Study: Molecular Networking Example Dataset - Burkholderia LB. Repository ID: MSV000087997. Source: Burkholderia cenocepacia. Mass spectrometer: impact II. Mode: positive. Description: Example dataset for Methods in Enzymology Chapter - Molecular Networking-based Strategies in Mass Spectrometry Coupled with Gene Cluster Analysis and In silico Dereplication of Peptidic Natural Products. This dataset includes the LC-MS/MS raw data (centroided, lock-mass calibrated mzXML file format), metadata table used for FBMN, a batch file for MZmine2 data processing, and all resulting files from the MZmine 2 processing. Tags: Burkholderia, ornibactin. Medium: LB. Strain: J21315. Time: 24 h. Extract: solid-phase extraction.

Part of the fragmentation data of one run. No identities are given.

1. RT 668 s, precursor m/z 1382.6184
{"x": [330.065, 429.134, 454.227, 455.264, 457.128, 472.240, 554.182, 583.324, 798.303, 909.474, 911.387, 926.497, 1039.444, 1382.620],
 "intensity": [5, 7, 1, 5, 19, 4, 3, 21, 3, 1, 6, 29, 19, 100]}

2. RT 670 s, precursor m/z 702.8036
{"x": [227.102, 330.064, 344.179, 358.059, 429.132, 457.128, 653.268, 702.802],
 "intensity": [2, 22, 3, 7, 72, 8, 5, 100]}

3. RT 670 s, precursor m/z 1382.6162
{"x": [330.065, 429.134, 455.264, 457.128, 472.240, 583.323, 798.303, 911.385, 926.495, 1039.442, 1382.618],
 "intensity": [5, 6, 5, 16, 4, 15, 3, 6, 27, 18, 100]}

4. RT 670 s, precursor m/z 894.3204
{"x": [116.070, 233.128, 261.123, 279.134, 344.080, 378.064, 406.059, 491.148, 519.144, 894.321],
 "intensity": [2, 21, 14, 5, 12, 33, 25, 100, 15, 84]}

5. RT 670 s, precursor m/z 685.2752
{"x": [70.065, 215.139, 330.065, 344.080, 358.060, 443.148, 685.275],
 "intensity": [5, 6, 86, 37, 23, 96, 100]}

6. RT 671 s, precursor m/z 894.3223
{"x": [116.070, 233.128, 261.123, 279.133, 344.081, 378.064, 406.059, 491.148, 519.143, 894.322],
 "intensity": [3, 21, 14, 6, 12, 32, 23, 100, 15, 83]}

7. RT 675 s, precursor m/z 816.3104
{"x": [70.065, 126.055, 263.138, 330.064, 358.061, 360.191, 429.132, 816.312],
 "intensity": [5, 4, 58, 47, 12, 52, 100, 95]}

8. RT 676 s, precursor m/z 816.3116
{"x": [70.065, 126.055, 195.112, 263.138, 330.064, 358.059, 360.191, 429.132, 457.127, 816.311],
 "intensity": [6, 4, 4, 64, 50, 12, 48, 100, 7, 61]}

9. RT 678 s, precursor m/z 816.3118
{"x": [70.065, 126.054, 195.113, 263.138, 330.064, 358.059, 360.191, 429.132, 457.127, 816.311],
 "intensity": [6, 4, 4, 60, 50, 12, 50, 100, 9, 58]}

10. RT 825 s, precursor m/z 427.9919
{"x": [171.029, 199.023, 211.995, 227.019, 261.006],
 "intensity": [3, 30, 16, 19, 100]}

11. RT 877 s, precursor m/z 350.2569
{"x": [90.014, 112.027, 131.001, 231.141, 295.192, 350.256],
 "intensity": [8, 100, 57, 40, 27, 81]}

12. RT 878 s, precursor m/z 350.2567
{"x": [81.009, 112.028, 131.001, 231.142, 295.194, 350.257],
 "intensity": [9, 100, 69, 40, 32, 91]}

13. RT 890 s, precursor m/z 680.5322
{"x": [231.142, 350.257, 353.265, 515.395],
 "intensity": [8, 52, 100, 22]}

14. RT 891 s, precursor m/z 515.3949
{"x": [71.085, 85.101, 112.028, 121.032, 131.001, 223.049, 231.143, 240.148, 295.194, 313.205, 331.215, 350.257, 387.241, 515.396],
 "intensity": [4, 5, 30, 3, 15, 22, 44, 7, 18, 14, 8, 100, 20, 39]}

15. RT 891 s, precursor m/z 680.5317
{"x": [231.143, 350.257, 353.266, 515.395],
 "intensity": [8, 50, 100, 23]}

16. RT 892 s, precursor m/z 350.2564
{"x": [112.027, 131.001, 231.143, 295.194, 313.204, 350.257],
 "intensity": [16, 42, 10, 29, 18, 100]}

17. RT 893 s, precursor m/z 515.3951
{"x": [71.085, 95.085, 112.028, 131.001, 223.048, 231.143, 240.148, 295.194, 313.205, 350.257, 387.241, 515.395],
 "intensity": [3, 6, 33, 16, 23, 43, 6, 18, 14, 100, 25, 40]}

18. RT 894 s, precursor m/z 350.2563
{"x": [85.101, 112.028, 131.001, 231.142, 295.194, 313.204, 350.257],
 "intensity": [7, 25, 41, 13, 32, 26, 100]}

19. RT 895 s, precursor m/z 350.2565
{"x": [131.001, 231.143, 295.194, 350.257],
 "intensity": [54, 11, 38, 100]}

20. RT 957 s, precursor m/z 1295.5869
{"x": [659.286, 660.290, 977.938, 1295.582],
 "intensity": [100, 30, 16, 53]}

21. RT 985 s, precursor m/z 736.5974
{"x": [245.158, 378.289, 381.297, 557.442],
 "intensity": [3, 28, 100, 15]}

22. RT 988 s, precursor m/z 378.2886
{"x": [95.085, 131.002, 323.225, 378.289],
 "intensity": [7, 51, 31, 100]}

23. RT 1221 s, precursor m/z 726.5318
{"x": [91.054, 119.085, 681.473, 726.530],
 "intensity": [4, 100, 12, 32]}

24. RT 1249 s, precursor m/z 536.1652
{"x": [73.047, 147.065, 149.045, 167.055, 221.084, 225.043, 281.051, 299.061, 326.966, 344.976, 415.037, 503.106, 519.139, 536.165],
 "intensity": [30, 53, 38, 7, 14, 9, 100, 65, 14, 10, 9, 23, 15, 14]}
